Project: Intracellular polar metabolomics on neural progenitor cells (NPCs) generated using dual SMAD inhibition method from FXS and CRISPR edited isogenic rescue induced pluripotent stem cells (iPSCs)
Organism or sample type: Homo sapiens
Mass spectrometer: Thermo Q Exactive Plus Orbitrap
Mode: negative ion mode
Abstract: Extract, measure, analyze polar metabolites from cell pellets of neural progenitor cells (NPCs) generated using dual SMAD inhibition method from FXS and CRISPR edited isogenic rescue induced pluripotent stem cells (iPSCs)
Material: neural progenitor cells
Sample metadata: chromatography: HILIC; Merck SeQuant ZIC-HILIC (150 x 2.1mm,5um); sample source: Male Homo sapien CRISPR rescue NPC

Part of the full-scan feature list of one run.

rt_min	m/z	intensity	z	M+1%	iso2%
14.37	115.014	7.0e4	-	-	-
14.42	94.992	6.3e5	-	-	-
14.44	94.976	1.3e5	-	-	-
14.44	172.950	8.8e4	-	-	-
14.46	95.060	7.0e4	-	-	-
14.46	152.071	6.8e4	-	-	-
14.54	172.949	1.1e5	-	-	-
14.54	134.042	6.9e4	-	-	-
14.56	203.093	1.3e5	-	-	-
14.56	135.066	1.3e5	-	-	-
14.56	137.046	1.0e5	-	-	-
14.56	190.061	1.0e5	-	-	-
14.56	191.093	9.5e4	-	-	-
14.56	134.041	9.3e4	-	-	-
14.56	156.056	9.2e4	-	-	-
14.56	212.057	7.9e4	-	-	-
14.56	117.045	7.7e4	-	-	-
14.58	185.046	9.5e4	-	-	-
14.58	156.951	8.5e4	-	-	-
14.61	215.093	7.2e4	-	-	-
14.61	172.964	7.1e4	-	-	-
14.66	133.050	5.4e5	-	-	-
14.66	142.040	1.1e5	-	-	-
14.66	158.071	7.7e4	-	-	-
14.66	99.924	7.5e4	-	-	-
14.66	189.041	7.4e4	-	-	-
14.66	76.003	7.1e4	-	-	-
14.66	196.909	7.0e4	-	-	-
14.68	118.021	7.4e4	-	-	-
14.71	199.073	8.6e4	-	-	-
14.71	145.097	7.2e4	-	-	-
14.73	94.992	6.3e5	-	-	-
14.73	158.126	7.2e4	-	-	-
14.75	134.017	7.8e4	-	-	-
14.80	94.976	1.5e5	-	-	-
14.80	134.051	8.9e4	-	-	-
14.87	133.050	5.4e5	-	-	-
14.87	134.041	8.9e4	-	-	-
14.87	172.949	8.8e4	-	-	-
14.87	156.056	8.5e4	-	-	-
14.87	172.051	8.4e4	-	-	-
14.87	154.061	7.5e4	-	-	-
14.87	180.957	7.1e4	-	-	-
14.90	176.082	6.9e4	-	-	-
14.92	163.049	7.2e4	-	-	-
14.95	123.901	1.3e5	-	-	-
14.95	125.043	7.0e4	-	-	-
15.04	114.935	9.2e4	-	-	-
15.07	172.949	9.6e4	-	-	-
15.14	74.992	4.2e5	-	-	-
15.14	94.976	1.5e5	-	-	-
15.14	134.041	9.1e4	-	-	-
15.16	76.003	9.4e4	-	-	-
15.16	115.014	8.9e4	-	-	-
15.16	98.035	8.7e4	-	-	-
15.16	137.046	8.5e4	-	-	-
15.16	150.055	7.7e4	-	-	-
15.16	126.030	7.1e4	-	-	-
15.19	133.051	5.5e5	-	-	-
15.19	172.051	8.7e4	-	-	-
15.19	190.062	8.5e4	-	-	-
15.19	123.030	7.9e4	-	-	-
15.19	142.040	7.9e4	-	-	-
15.19	189.041	7.3e4	-	-	-
15.24	94.992	7.7e5	-	-	-
15.24	134.051	8.5e4	-	-	-
15.24	102.026	7.5e4	-	-	-
15.24	132.983	7.2e4	-	-	-
15.33	133.050	5.4e5	-	-	-
15.33	218.068	8.1e4	-	-	-
15.33	149.054	7.2e4	-	-	-
15.36	105.935	1.3e5	-	-	-
15.38	172.965	7.4e4	-	-	-
15.38	109.941	7.3e4	-	-	-
15.40	408.899	3.5e5	-	-	-
15.40	100.003	7.5e4	-	-	-
15.40	148.961	7.2e4	-	-	-
15.41	640.836	7.8e4	1	41	-
15.45	388.892	1.8e5	-	-	-
15.50	485.880	2.3e5	-	-	-
15.50	134.041	7.6e4	-	-	-
15.50	152.034	7.4e4	-	-	-
15.53	94.983	1.3e5	-	-	-
15.55	172.949	7.8e4	-	-	-
15.57	94.003	2.5e5	-	-	-
15.57	138.030	2.2e5	-	-	-
15.57	228.089	1.8e5	-	-	-
15.57	132.019	1.5e5	-	-	-
15.57	97.003	1.1e5	-	-	-
15.57	137.046	1.0e5	-	-	-
15.57	79.029	9.1e4	-	-	-
15.57	72.008	8.6e4	-	-	-
15.57	94.040	8.1e4	-	-	-
15.57	220.084	7.9e4	-	-	-
15.58	232.084	1.1e5	-	-	-
15.58	563.858	8.5e4	-	-	-
15.60	133.051	7.1e5	-	-	-
15.60	157.051	7.0e5	-	-	-
15.60	120.056	6.7e5	-	-	-
15.60	171.067	6.4e5	-	-	-
15.60	159.067	6.4e5	-	-	-
15.60	130.040	6.2e5	-	-	-
15.60	90.008	6.2e5	-	-	-
15.60	108.019	5.9e5	-	-	-
15.60	175.062	5.5e5	-	-	-
15.60	93.008	5.0e5	-	-	-
15.60	124.050	4.6e5	-	-	-
15.60	119.024	4.1e5	-	-	-
15.60	186.078	4.1e5	-	-	-
15.60	162.066	4.1e5	-	-	-
15.60	187.062	4.0e5	-	-	-
15.60	189.077	4.0e5	-	-	-
15.60	160.051	4.0e5	-	-	-
15.60	172.062	3.4e5	-	-	-
15.60	173.046	3.3e5	-	-	-
15.60	146.035	3.3e5	-	-	-
15.60	133.040	3.0e5	-	-	-
15.60	164.046	2.9e5	-	-	-
15.60	144.056	2.8e5	-	-	-
15.60	190.073	2.7e5	-	-	-
15.60	173.082	2.6e5	-	-	-
15.60	152.045	2.6e5	-	-	-
15.60	116.024	2.6e5	-	-	-
15.60	146.071	2.6e5	-	-	-
15.60	198.078	2.5e5	-	-	-
15.60	123.019	2.5e5	-	-	-
15.60	150.030	2.4e5	-	-	-
15.60	214.073	2.4e5	-	-	-
15.60	166.061	2.2e5	-	-	-
15.60	201.077	2.1e5	-	-	-
15.60	120.019	2.1e5	-	-	-
15.60	191.057	1.9e5	-	-	-
15.60	174.066	1.9e5	-	-	-
15.60	210.078	1.7e5	-	-	-
15.60	176.046	1.7e5	-	-	-
15.60	205.072	1.7e5	-	-	-
15.60	200.057	1.6e5	-	-	-
15.60	213.089	1.6e5	-	-	-
15.60	89.013	1.5e5	-	-	-
15.60	158.035	1.5e5	-	-	-
15.60	169.051	1.5e5	-	-	-
15.60	119.060	1.5e5	-	-	-
15.60	135.019	1.5e5	-	-	-
15.60	199.062	1.4e5	-	-	-
15.60	203.057	1.4e5	-	-	-
15.60	161.082	1.4e5	-	-	-
15.60	172.051	1.4e5	-	-	-
15.60	149.035	1.3e5	-	-	-
15.60	183.067	1.3e5	-	-	-
15.60	156.056	1.3e5	-	-	-
15.60	158.071	1.2e5	-	-	-
15.60	203.093	1.2e5	-	-	-
15.60	204.088	1.2e5	-	-	-
15.60	142.040	1.2e5	-	-	-
15.60	200.093	1.2e5	-	-	-
15.60	185.046	1.2e5	-	-	-
15.60	162.030	1.2e5	-	-	-
15.60	164.082	1.2e5	-	-	-
15.60	98.035	1.2e5	-	-	-
15.60	191.093	1.0e5	-	-	-
15.60	126.030	1.0e5	-	-	-
15.60	165.077	9.7e4	-	-	-
15.60	217.073	9.7e4	-	-	-
15.60	189.041	9.5e4	-	-	-
15.60	117.045	9.4e4	-	-	-
15.60	213.078	9.0e4	-	-	-
15.60	155.035	8.4e4	-	-	-
15.60	167.057	8.2e4	-	-	-
15.60	176.082	8.0e4	-	-	-
15.60	192.077	7.8e4	-	-	-
15.60	144.019	7.7e4	-	-	-
15.60	212.057	7.6e4	-	-	-
15.60	174.041	7.5e4	-	-	-
15.60	162.041	7.3e4	-	-	-
15.60	219.088	7.2e4	-	-	-
15.60	215.093	7.2e4	-	-	-
15.60	564.855	6.9e4	-	-	-
15.62	562.858	2.7e5	-	-	-
15.62	544.847	1.0e5	-	-	-
15.67	133.050	6.3e5	-	-	-
15.67	84.019	1.1e5	-	-	-
15.67	199.073	1.0e5	-	-	-
15.67	141.029	8.8e4	-	-	-
15.67	167.045	8.4e4	-	-	-
15.69	466.870	1.8e5	-	-	-
15.69	145.097	8.5e4	-	-	-
15.69	144.029	6.9e4	-	-	-
15.74	486.877	1.7e5	-	-	-
15.79	115.050	7.3e4	-	-	-
15.79	72.008	7.0e4	-	-	-
15.81	107.024	5.7e5	-	-	-
15.81	177.077	2.9e5	-	-	-
15.81	178.061	2.1e5	-	-	-
15.81	138.066	2.1e5	-	-	-
15.81	188.057	2.0e5	-	-	-
15.81	147.030	2.0e5	-	-	-
15.81	140.045	1.7e5	-	-	-
15.81	96.055	1.6e5	-	-	-
15.81	94.976	1.4e5	-	-	-
15.81	177.041	1.3e5	-	-	-
15.81	135.066	1.3e5	-	-	-
15.81	190.061	1.1e5	-	-	-
15.81	115.014	1.0e5	-	-	-
15.81	84.019	9.8e4	-	-	-
15.81	118.003	9.7e4	-	-	-
15.81	104.024	9.7e4	-	-	-
15.81	218.068	9.7e4	-	-	-
15.81	180.077	9.6e4	-	-	-
15.81	165.041	9.5e4	-	-	-
15.81	154.061	9.3e4	-	-	-
15.81	123.030	9.3e4	-	-	-
15.81	126.030	9.2e4	-	-	-
15.81	134.041	9.0e4	-	-	-
15.81	194.896	8.7e4	-	-	-
15.81	176.082	8.5e4	-	-	-
15.81	168.040	8.4e4	-	-	-
15.81	155.035	8.3e4	-	-	-
15.81	94.040	7.8e4	-	-	-
15.81	95.060	7.5e4	-	-	-
15.81	174.041	7.4e4	-	-	-
15.81	207.051	6.8e4	-	-	-
15.86	407.902	5.6e5	-	-	-
15.86	116.923	7.3e4	-	-	-
15.89	94.976	1.3e5	-	-	-
15.89	194.895	9.6e4	-	-	-
15.94	194.914	1.3e5	-	-	-
15.94	273.891	1.1e5	-	-	-
15.96	172.951	7.3e4	-	-	-
15.96	165.018	7.1e4	-	-	-
16.01	116.923	8.9e4	-	-	-
16.01	134.041	8.3e4	-	-	-
16.03	133.050	4.7e5	-	-	-
16.08	116.923	8.9e4	-	-	-
16.10	194.898	9.3e4	-	-	-
16.13	194.913	1.1e5	-	-	-
16.15	107.036	7.4e4	-	-	-
16.22	194.896	1.2e5	-	-	-
16.32	116.923	9.6e4	-	-	-
16.35	133.051	4.9e5	-	-	-
16.35	189.041	7.4e4	-	-	-
16.35	154.061	7.2e4	-	-	-
16.37	203.093	9.0e4	-	-	-
16.39	134.041	9.0e4	-	-	-
16.39	158.071	8.0e4	-	-	-
